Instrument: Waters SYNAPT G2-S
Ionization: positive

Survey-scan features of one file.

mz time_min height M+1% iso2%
370.0557 1.53 2.2e3 - -
176.1279 1.53 1.8e3 - -
211.0679 1.53 1.1e3 - -
123.0552 1.56 5.0e5 7 -
137.0458 1.56 2.2e5 7 -
348.0704 1.56 1.8e5 11 -
204.1231 1.56 9.5e4 9 -
136.0618 1.56 9.1e4 - -
651.1128 1.56 5.2e4 13 -
385.1289 1.56 4.5e4 - -
635.1411 1.56 3.0e4 22 11
145.0495 1.56 9.4e3 - -
119.0353 1.56 8.9e3 - -
250.0740 1.56 7.9e3 - -
282.1195 1.56 6.6e3 - -
134.0278 1.56 6.0e3 - -
229.1556 1.56 6.0e3 - -
166.0722 1.56 3.7e3 - -
310.0908 1.56 2.5e3 - -
484.9941 1.56 2.4e3 - -
654.1097 1.56 2.1e3 - -
389.9157 1.56 1.9e3 - -
129.1016 1.56 1.8e3 - -
153.0406 1.58 1.8e5 7 -
136.0142 1.58 4.8e4 - -
110.0349 1.58 2.9e4 - -
240.1101 1.58 1.4e4 - -
133.0322 1.58 7.7e3 - -
549.1333 1.58 7.0e3 - -
147.0769 1.58 1.1e3 - -
381.8892 1.58 8.7e2 - -
312.1160 1.60 9.9e3 - -
196.0833 1.60 3.9e3 - -
230.1864 1.60 3.8e3 - -
182.0674 1.60 3.1e3 - -
222.0995 1.60 3.1e3 - -
550.1265 1.60 2.0e3 - -
181.0532 1.60 1.5e3 - -
344.0459 1.60 1.1e3 - -
290.1345 1.61 7.3e5 12 2
161.0920 1.61 4.6e5 7 1
215.1024 1.61 2.2e5 - -
273.1080 1.61 3.7e4 - -
197.0919 1.61 1.3e4 13 -
272.1241 1.61 1.3e4 - -
328.0903 1.61 7.1e3 - -
169.0975 1.61 6.1e3 - -
274.1080 1.61 4.1e3 - -
424.1022 1.61 8.9e2 - -
306.1544 1.63 4.0e4 17 -
629.1017 1.63 1.8e4 19 -
227.1030 1.63 1.6e4 - -
262.1289 1.63 8.7e3 - -
217.1095 1.63 1.8e3 - -
340.0599 1.63 1.4e3 - -
338.0463 1.63 1.4e3 - -
236.0238 1.63 1.2e3 - -
409.0852 1.65 4.5e4 13 11
248.1498 1.65 3.2e4 - -
612.9828 1.65 6.6e3 - -
261.0538 1.65 6.4e3 - -
142.0502 1.65 4.4e3 - -
666.0654 1.65 3.9e3 - -
265.0321 1.65 3.6e3 - -
614.3275 1.65 2.5e3 - -
243.5598 1.65 2.3e3 - -
145.0576 1.65 1.9e3 - -
256.0921 1.65 1.0e3 - -
178.0347 1.65 9.5e2 - -
484.1163 1.67 3.3e5 18 12
307.0825 1.67 2.7e5 26 -
355.0739 1.67 1.9e5 13 10
130.0499 1.67 1.9e5 6 1
298.5694 1.67 7.2e4 30 -
275.5667 1.67 6.6e4 24 -
538.1269 1.67 6.0e4 19 12
231.0433 1.67 3.6e4 8 -
257.0770 1.67 2.2e4 10 -
290.0552 1.67 1.4e4 24 -
299.5687 1.67 9.9e3 - -
233.0588 1.67 8.0e3 - -
466.1039 1.67 7.4e3 - -
211.0206 1.67 7.4e3 - -
238.0512 1.67 6.2e3 22 -
199.0715 1.67 5.8e3 - -
224.0541 1.67 5.7e3 14 -
209.0053 1.67 5.4e3 - -
170.0813 1.67 4.8e3 - -
267.5542 1.67 3.3e3 - -
612.8509 1.67 3.3e3 - -
613.4378 1.67 3.1e3 - -
776.1212 1.67 2.9e3 - -
185.0377 1.67 2.7e3 - -
232.0464 1.67 2.6e3 - -
211.0721 1.67 2.2e3 - -
475.0919 1.67 2.1e3 - -
215.5408 1.67 1.9e3 - -
260.5607 1.67 1.6e3 - -
219.5586 1.67 1.5e3 - -
142.0312 1.67 1.4e3 - -
381.0030 1.67 1.3e3 - -
213.0165 1.67 1.1e3 - -
262.0902 1.67 1.1e3 - -
676.0734 1.67 1.0e3 - -
116.0164 1.67 1.0e3 - -
613.1589 1.68 2.1e6 23 12
308.0885 1.68 9.3e4 10 4
269.5673 1.68 2.9e4 17 -
243.0436 1.68 2.5e4 14 -
595.1496 1.68 2.5e4 25 15
242.5621 1.68 2.2e4 - -
267.0544 1.68 2.1e4 - -
350.1816 1.68 2.0e4 15 -
233.1134 1.68 1.6e4 - -
235.0207 1.68 1.4e4 - -
308.5834 1.68 9.9e3 - -
381.0902 1.68 8.5e3 14 -
104.0705 1.68 6.7e3 - -
162.0220 1.68 5.4e3 - -
467.0905 1.68 4.8e3 46 -
421.0828 1.68 4.5e3 - -
245.0585 1.68 4.3e3 - -
113.0348 1.68 4.2e3 - -
288.0642 1.68 3.4e3 - -
469.1021 1.68 3.3e3 - -
140.0166 1.68 3.3e3 - -
268.0534 1.68 2.6e3 - -
612.8068 1.68 2.3e3 - -
170.0274 1.68 1.9e3 - -
304.9521 1.68 1.8e3 - -
125.0000 1.68 1.7e3 - -
279.0882 1.68 1.5e3 - -
237.0166 1.68 1.4e3 - -
468.1009 1.68 1.4e3 - -
263.0147 1.68 1.4e3 - -
397.2555 1.68 1.4e3 - -
541.1203 1.68 1.3e3 - -
289.0519 1.68 1.3e3 - -
615.6816 1.68 1.2e3 - -
246.5629 1.68 9.1e2 - -
266.5624 1.68 8.8e2 - -
177.0331 1.70 1.2e4 - -
291.0614 1.70 5.2e3 - -
306.0751 1.70 5.0e3 - -
270.5660 1.70 3.3e3 - -
102.0552 1.70 2.8e3 - -
300.0582 1.70 2.5e3 - -
277.1408 1.70 1.9e3 - -
488.1151 1.70 1.4e3 - -
339.0533 1.70 1.3e3 - -
326.5516 1.70 1.1e3 - -
119.0900 1.70 8.6e2 - -
665.0903 1.70 7.3e2 - -
423.0878 1.70 6.9e2 - -
667.0785 1.72 1.4e4 29 -
666.0741 1.72 8.1e3 - -
126.0222 1.72 2.3e3 - -
613.8235 1.72 2.3e3 - -
204.1292 1.73 5.6e3 - -
308.9834 1.73 2.3e3 - -
336.1071 1.73 1.9e3 - -
990.1194 1.73 1.2e3 - -
549.1381 1.73 8.9e2 - -
159.0768 1.73 6.8e2 - -
353.1350 1.75 8.0e3 - -
160.0759 1.75 2.0e3 - -
304.9564 1.75 1.4e3 - -
557.1208 1.75 1.3e3 - -
313.0137 1.75 1.2e3 - -
232.0907 1.75 9.6e2 - -
361.1835 1.75 7.9e2 - -
144.0658 1.75 7.8e2 - -
155.9744 1.75 7.1e2 - -
344.1479 1.77 9.5e3 - -
260.1494 1.77 5.1e3 - -
104.1072 1.77 2.8e3 - -
304.1381 1.77 2.2e3 - -
229.9751 1.77 1.3e3 - -
235.9414 1.77 9.6e2 - -
1029.1325 1.77 9.1e2 - -
638.1315 1.77 6.4e2 - -
129.1024 1.77 5.5e2 - -
248.1494 1.79 2.2e5 11 1
136.0758 1.79 7.4e4 9 -
119.0493 1.79 5.8e4 8 -
147.0442 1.79 4.1e4 - -
165.0549 1.79 4.0e4 - -
182.0812 1.79 1.6e4 11 -
189.0757 1.79 8.9e3 - -
124.0480 1.79 4.0e3 - -
121.0654 1.79 2.7e3 - -
109.0647 1.79 1.7e3 - -
1031.1364 1.79 1.0e3 77 -
1015.1542 1.79 5.9e2 - -
489.1138 1.80 2.8e3 - -
974.1522 1.80 1.6e3 - -
328.0811 1.80 1.4e3 - -
144.1027 1.80 1.2e3 - -
261.1447 1.82 1.4e5 12 -
215.1400 1.82 4.1e3 - -
228.9777 1.82 3.4e3 - -
244.9517 1.82 2.1e3 - -
145.0534 1.82 8.7e2 - -
352.0662 1.85 2.1e3 - -
244.9485 1.85 2.0e3 - -
274.1049 1.85 1.1e3 - -
152.0090 1.85 1.0e3 - -
292.1760 1.87 1.9e3 - -
177.0890 1.87 1.6e3 - -
214.1248 1.89 9.4e2 - -
428.0981 1.91 9.3e3 - -
299.5713 1.91 3.1e3 - -
268.1035 1.92 1.5e4 - -
